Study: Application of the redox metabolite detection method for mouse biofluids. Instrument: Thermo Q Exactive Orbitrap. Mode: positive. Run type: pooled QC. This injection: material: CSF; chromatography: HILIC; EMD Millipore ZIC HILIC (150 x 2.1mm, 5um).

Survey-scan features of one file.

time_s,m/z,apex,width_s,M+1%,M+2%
431,122.006,1.7e4,14,-,-
431,220.199,1.6e4,63,-,-
431,221.117,1.4e4,15,-,-
431,129.127,1.3e4,14,-,-
433,198.112,2.4e4,26,-,-
433,210.170,2.2e4,47,-,-
433,112.076,1.9e4,14,-,-
433,336.105,1.8e4,68,-,-
433,211.096,1.7e4,11,-,-
433,238.180,1.6e4,24,-,-
433,152.071,1.5e4,20,-,-
434,382.876,2.5e4,98,-,-
434,150.091,1.8e4,18,-,-
434,207.017,1.8e4,6,-,-
434,355.116,1.2e4,12,-,-
434,146.081,1.2e4,17,-,-
436,137.984,1.6e4,18,-,-
436,175.132,1.4e4,9,-,-
436,177.123,1.4e4,21,-,-
437,229.143,1.7e4,20,-,-
437,255.008,1.6e4,50,-,-
439,162.929,3.1e4,50,-,-
439,520.435,2.6e4,72,-,-
439,549.412,2.2e4,80,-,-
439,172.980,2.2e4,12,-,-
439,163.112,2.1e4,143,-,-
439,141.139,1.8e4,23,-,-
439,354.284,1.8e4,15,-,-
439,155.081,1.2e4,9,-,-
440,139.075,2.9e4,125,-,-
440,208.045,2.6e4,33,-,-
440,186.944,2.4e4,69,-,-
440,832.238,2.2e4,57,-,-
440,278.247,1.8e4,23,-,-
440,217.082,1.7e4,12,-,-
440,494.352,1.7e4,17,-,-
440,179.143,1.4e4,15,-,-
442,425.363,1.9e4,53,-,-
442,374.903,1.6e4,12,-,-
443,166.107,2.6e4,309,-,-
443,198.001,1.8e4,18,-,-
443,297.082,1.5e4,26,-,-
443,537.354,1.5e4,23,-,-
443,203.223,1.5e4,12,-,-
445,472.339,2.1e4,32,-,-
445,111.092,2.0e4,53,-,-
445,236.172,1.6e4,20,-,-
446,557.246,2.1e4,33,-,-
446,121.081,1.8e4,12,-,-
446,283.225,1.8e4,33,-,-
446,614.481,1.8e4,11,-,-
446,131.118,1.7e4,92,-,-
446,256.175,1.6e4,14,-,-
446,533.387,1.5e4,17,-,-
448,121.101,2.3e4,190,-,-
448,333.299,2.2e4,57,-,-
448,181.159,2.1e4,36,-,-
448,493.407,2.1e4,48,-,-
448,223.096,2.0e4,89,-,-
448,396.915,1.9e4,8,-,-
448,150.091,1.8e4,14,-,-
448,175.132,1.4e4,9,-,-
449,116.071,3.1e4,23,-,-
449,251.070,2.6e4,53,-,-
449,165.055,2.5e4,18,-,-
449,355.116,2.0e4,36,-,-
449,220.133,1.8e4,27,-,-
449,227.164,1.3e4,29,-,-
449,388.393,1.3e4,21,-,-
449,174.131,1.1e4,26,-,-
451,236.072,2.3e4,11,-,-
451,316.188,2.0e4,50,-,-
451,170.117,2.0e4,56,-,-
451,360.977,1.6e4,15,-,-
451,124.076,1.5e4,21,-,-
452,759.220,3.0e4,164,-,-
452,266.914,2.8e4,89,-,-
452,212.164,2.2e4,41,-,-
452,577.412,2.1e4,30,-,-
452,185.092,2.0e4,23,-,-
452,172.141,2.0e4,75,-,-
452,522.383,1.9e4,12,-,-
452,333.146,1.7e4,8,-,-
452,96.957,1.6e4,35,-,-
452,120.972,1.4e4,21,-,-
452,293.174,1.3e4,17,-,-
452,214.984,1.2e4,21,-,-
454,187.133,1.9e4,106,-,-
454,270.279,1.7e4,26,-,-
454,167.143,1.6e4,26,-,-
454,136.112,1.5e4,35,-,-
454,255.231,1.4e4,30,-,-
455,279.180,1.8e4,12,-,-
455,244.118,1.7e4,15,-,-
455,250.051,1.7e4,23,-,-
457,155.047,2.0e4,17,-,-
457,278.903,1.9e4,17,-,-
457,361.221,1.5e4,21,-,-
457,833.239,1.2e4,9,-,-
458,270.217,3.0e4,45,-,-
458,413.265,2.9e4,103,-,-
458,405.299,2.8e4,151,-,-
458,337.030,2.4e4,11,-,-
458,164.107,2.4e4,12,-,-
458,111.055,2.1e4,38,-,-
458,122.006,2.0e4,15,-,-
458,167.081,2.0e4,104,-,-
458,317.149,2.0e4,134,-,-
458,230.175,2.0e4,42,-,-
458,262.165,1.9e4,11,-,-
458,408.368,1.9e4,12,-,-
458,556.441,1.8e4,14,-,-
458,251.988,1.6e4,20,-,-
458,96.044,1.6e4,8,-,-
458,293.195,1.5e4,9,-,-
458,203.223,1.3e4,12,-,-
460,170.964,2.7e4,15,-,-
460,244.190,2.6e4,98,-,-
460,118.123,2.2e4,26,-,-
460,132.102,2.2e4,47,-,-
460,291.252,2.1e4,84,-,-
460,181.159,1.9e4,18,-,-
460,256.092,1.3e4,15,-,-
460,101.107,1.3e4,21,-,-
460,158.081,1.3e4,14,-,-
461,218.987,2.4e4,14,-,-
461,374.903,1.8e4,17,-,-
463,686.199,2.8e4,14,-,-
463,137.060,1.5e4,24,-,-
463,212.149,1.5e4,41,-,-
463,179.143,1.4e4,12,-,-
463,200.172,1.3e4,12,-,-
465,236.113,3.2e4,54,-,-
465,148.982,2.3e4,17,-,-
465,684.612,1.7e4,9,-,-
465,133.101,1.7e4,30,-,-
465,376.897,1.7e4,12,-,-
466,126.091,2.5e4,109,-,-
468,268.190,2.3e4,169,-,-
468,380.868,2.1e4,35,-,-
468,222.112,2.0e4,29,-,-
468,130.065,1.6e4,11,-,-
469,760.218,2.2e4,185,-,-
469,224.185,2.1e4,134,-,-
469,224.977,1.9e4,17,-,-
469,520.435,1.8e4,6,-,-
469,221.117,1.7e4,20,-,-
469,161.117,1.5e4,12,-,-
469,237.108,1.3e4,12,-,-
469,127.050,1.3e4,11,-,-
471,125.037,1.9e4,42,-,-
471,292.035,1.6e4,8,-,-
471,186.196,1.6e4,12,-,-
471,166.064,1.5e4,21,-,-
471,312.976,1.5e4,12,-,-
474,396.915,1.9e4,23,-,-
474,546.463,1.8e4,24,-,-
474,284.294,1.7e4,12,-,-
475,367.022,3.2e4,12,-,-
475,298.922,3.0e4,20,-,-
475,535.264,2.1e4,84,-,-
475,234.134,1.8e4,15,-,-
475,116.107,1.6e4,47,-,-
475,624.235,1.2e4,26,-,-
477,82.945,2.2e4,24,-,-
477,191.111,1.9e4,11,-,-
478,198.010,1.9e4,14,-,-
478,144.102,1.7e4,60,-,-
478,354.883,1.6e4,8,-,-
478,244.117,1.3e4,12,-,-
480,395.017,2.2e4,24,-,-
480,121.086,1.9e4,41,-,-
480,610.983,1.8e4,12,-,-
480,342.940,1.7e4,12,-,-
480,398.982,1.5e4,12,-,-
480,294.206,1.3e4,15,-,-
481,227.200,2.0e4,41,-,-
481,117.139,2.0e4,11,-,-
481,876.799,1.9e4,27,-,-
481,290.908,1.8e4,17,-,-
481,277.179,1.7e4,74,-,-
481,238.180,1.7e4,44,-,-
481,580.321,1.6e4,30,-,-
481,354.284,1.5e4,33,-,-
481,156.077,1.3e4,20,-,-
483,396.985,3.2e4,14,-,-
483,317.032,3.0e4,12,-,-
483,175.108,2.8e4,12,-,-
483,160.133,2.6e4,17,-,-
483,263.000,2.4e4,20,-,-
483,308.279,2.4e4,57,-,-
483,364.136,2.2e4,74,-,-
483,257.044,2.0e4,15,-,-
483,336.105,2.0e4,89,-,-
483,180.102,1.6e4,48,-,-
483,72.081,1.6e4,26,-,-
483,91.054,1.6e4,15,-,-
483,221.138,1.3e4,14,-,-
484,240.964,2.8e4,17,-,-
484,355.284,2.2e4,97,-,-
484,182.033,2.2e4,24,-,-
484,189.123,2.1e4,48,-,-
484,167.154,1.8e4,26,-,-
484,249.206,1.6e4,15,-,-
484,257.999,1.6e4,14,-,-
484,146.081,1.6e4,24,-,-
486,283.985,2.8e4,15,-,-
486,153.131,1.2e4,15,-,-
487,326.377,1.9e4,15,-,-
489,565.998,3.2e4,15,-,-
489,172.141,2.3e4,50,-,-
489,520.436,2.1e4,50,-,-
489,329.159,1.9e4,15,-,-
489,170.117,1.5e4,39,-,-
489,394.032,1.5e4,17,-,-
489,259.190,1.5e4,12,-,-
490,312.362,2.8e4,9,-,-
490,298.346,2.7e4,38,-,-
490,128.071,2.7e4,192,-,-
490,614.482,2.6e4,32,-,-
490,533.387,2.5e4,32,-,-
490,256.010,2.4e4,8,-,-
490,319.284,2.2e4,35,-,-
490,656.581,2.2e4,65,-,-
490,174.112,2.1e4,18,-,-
490,372.065,1.9e4,42,-,-
490,404.308,1.8e4,14,-,-
490,489.361,1.7e4,29,-,-
490,205.143,1.6e4,12,-,-
490,240.032,1.6e4,11,-,-
490,234.148,1.4e4,15,-,-
492,198.112,1.9e4,26,-,-
495,417.039,1.9e4,15,-,-
495,550.217,1.8e4,63,-,-
495,125.107,1.6e4,21,-,-
496,213.185,2.5e4,71,-,-
496,157.086,2.4e4,140,-,-
496,472.339,2.0e4,45,-,-
496,166.064,1.8e4,39,-,-
496,137.132,1.6e4,14,-,-
498,159.065,2.4e4,94,-,-
498,124.041,2.0e4,109,-,-
498,125.038,2.0e4,20,-,-
498,222.112,1.8e4,15,-,-
498,140.107,1.7e4,80,-,-
498,601.522,1.5e4,14,-,-
498,229.143,1.2e4,8,-,-
499,155.964,2.4e4,18,-,-
499,137.984,2.1e4,33,-,-
499,155.118,2.1e4,59,-,-
499,125.060,1.8e4,9,-,-
499,175.132,1.8e4,20,-,-
499,218.936,1.7e4,11,-,-
499,189.122,1.4e4,9,-,-
501,196.105,2.7e4,112,-,-
501,539.163,2.4e4,133,-,-
501,137.025,2.1e4,41,-,-
501,220.199,1.8e4,29,-,-
501,165.091,1.6e4,9,-,-
501,275.164,1.5e4,15,-,-
501,108.081,1.4e4,18,-,-
502,186.160,3.2e4,97,-,-
502,132.102,2.4e4,29,-,-
502,374.903,1.9e4,44,-,-
502,266.914,1.9e4,32,-,-
502,422.868,1.6e4,14,-,-
502,101.107,1.5e4,24,-,-
504,304.899,2.9e4,39,-,-
504,120.972,2.8e4,33,-,-
504,493.407,2.1e4,44,-,-
504,425.287,1.9e4,44,-,-
504,137.060,1.7e4,18,-,-
505,372.318,1.4e4,33,-,-
507,203.955,2.7e4,33,-,-
507,111.055,1.8e4,14,-,-
507,326.146,1.8e4,30,-,-
507,116.107,1.8e4,27,-,-
507,577.413,1.7e4,18,-,-
507,308.885,1.7e4,9,-,-
507,146.081,1.6e4,17,-,-
507,262.143,1.5e4,21,-,-
507,112.076,1.4e4,17,-,-
507,71.085,1.3e4,14,-,-
507,270.278,1.3e4,11,-,-
507,202.933,1.3e4,18,-,-
508,344.891,2.4e4,23,-,-
508,278.903,2.3e4,33,-,-
508,460.268,1.9e4,42,-,-
508,250.891,1.9e4,21,-,-
508,494.352,1.7e4,20,-,-
508,133.101,1.6e4,30,-,-
510,263.073,3.3e4,26,-,-
510,400.887,2.7e4,47,-,-
510,91.054,2.1e4,45,-,-
510,125.038,2.0e4,9,-,-
510,832.238,1.8e4,47,-,-
510,234.134,1.8e4,14,-,-
510,698.251,1.3e4,12,-,-
511,396.915,2.1e4,45,-,-
511,382.876,2.0e4,29,-,-
511,321.913,1.2e4,14,-,-
513,268.893,2.2e4,30,-,-
513,556.441,1.9e4,17,-,-
513,157.028,1.5e4,20,-,-
514,274.910,2.8e4,29,-,-
514,155.047,1.7e4,32,-,-
514,222.112,1.7e4,14,-,-
514,249.206,1.7e4,15,-,-
514,319.283,1.3e4,11,-,-
514,158.081,1.2e4,20,-,-
516,557.246,2.6e4,51,-,-
516,316.188,2.5e4,39,-,-
516,274.092,2.3e4,14,-,-
516,122.006,2.3e4,35,-,-
516,156.987,2.1e4,35,-,-
516,185.165,1.9e4,30,-,-
516,354.076,1.7e4,8,-,-
517,255.008,2.9e4,48,-,-
517,116.016,2.3e4,294,-,-
517,223.096,2.2e4,18,-,-
517,164.029,2.2e4,15,-,-
517,235.153,2.1e4,24,-,-
517,284.294,1.9e4,39,-,-
517,292.102,1.8e4,8,-,-
517,116.071,1.7e4,50,-,-
517,144.987,1.1e4,9,-,-
519,125.038,3.2e4,9,-,-
519,121.086,2.5e4,14,-,-
519,180.044,2.4e4,65,-,-
519,198.001,2.1e4,36,-,-
519,413.266,1.9e4,50,-,-
519,150.128,1.7e4,30,-,-
519,197.117,1.7e4,32,-,-
519,230.006,1.6e4,32,-,-
519,140.107,1.6e4,15,-,-
519,238.180,1.5e4,11,-,-
519,331.011,1.3e4,12,-,-
520,464.143,3.0e4,81,-,-
520,100.024,2.5e4,62,-,-
520,181.028,2.1e4,15,-,-
520,180.086,1.9e4,11,-,-
520,293.174,1.9e4,23,-,-
520,126.055,1.9e4,21,-,-
520,227.200,1.8e4,17,-,-
520,133.086,1.5e4,27,-,-
520,167.143,1.4e4,14,-,-
520,476.198,1.3e4,12,-,-
522,165.051,2.5e4,14,-,-
522,212.164,1.9e4,68,-,-
523,204.056,2.9e4,35,-,-
523,522.383,2.6e4,44,-,-
523,203.223,2.4e4,62,-,-
523,198.112,2.2e4,30,-,-
523,167.154,2.1e4,9,-,-
523,275.258,2.0e4,62,-,-
523,165.001,1.9e4,15,-,-
523,202.960,1.8e4,15,-,-
525,476.321,2.2e4,20,-,-
525,460.268,1.6e4,18,-,-
525,254.994,1.5e4,9,-,-
525,326.378,1.1e4,9,-,-
526,74.060,2.9e4,92,-,-
526,178.058,2.8e4,9,-,-
526,264.967,2.6e4,6,-,-
526,221.138,1.9e4,35,-,-
528,236.998,2.9e4,27,-,-
528,276.960,2.8e4,6,-,-
528,129.091,2.0e4,21,-,-
528,145.122,2.0e4,131,-,-
528,118.065,1.8e4,80,-,-
529,123.080,2.8e4,105,-,-
529,395.049,2.8e4,12,-,-
529,324.976,2.5e4,6,-,-
529,150.091,2.1e4,9,-,-
529,157.086,1.6e4,9,-,-
531,234.134,1.7e4,18,-,-
531,166.046,1.5e4,11,-,-
532,280.027,2.7e4,9,-,-
532,110.071,2.2e4,14,-,-
532,87.044,2.1e4,143,-,-
532,168.138,2.0e4,83,-,-
532,433.983,2.0e4,14,-,-
532,155.047,1.7e4,14,-,-
532,156.102,1.4e4,11,-,-
534,280.162,3.0e4,32,-,-
534,482.998,2.2e4,12,-,-
534,137.096,1.6e4,24,-,-
535,445.119,3.1e4,182,-,-
535,157.080,3.1e4,18,-,-
535,358.990,3.0e4,27,-,-
535,398.025,2.8e4,11,-,-
535,175.112,2.5e4,282,-,-
535,448.984,2.1e4,11,-,-
535,573.048,1.9e4,13,-,-
537,594.028,3.0e4,25,-,-
537,133.074,3.0e4,13,-,-
537,414.003,2.7e4,6,-,-
537,209.077,2.4e4,29,-,-
537,549.412,2.3e4,50,-,-
537,333.086,2.2e4,27,-,-
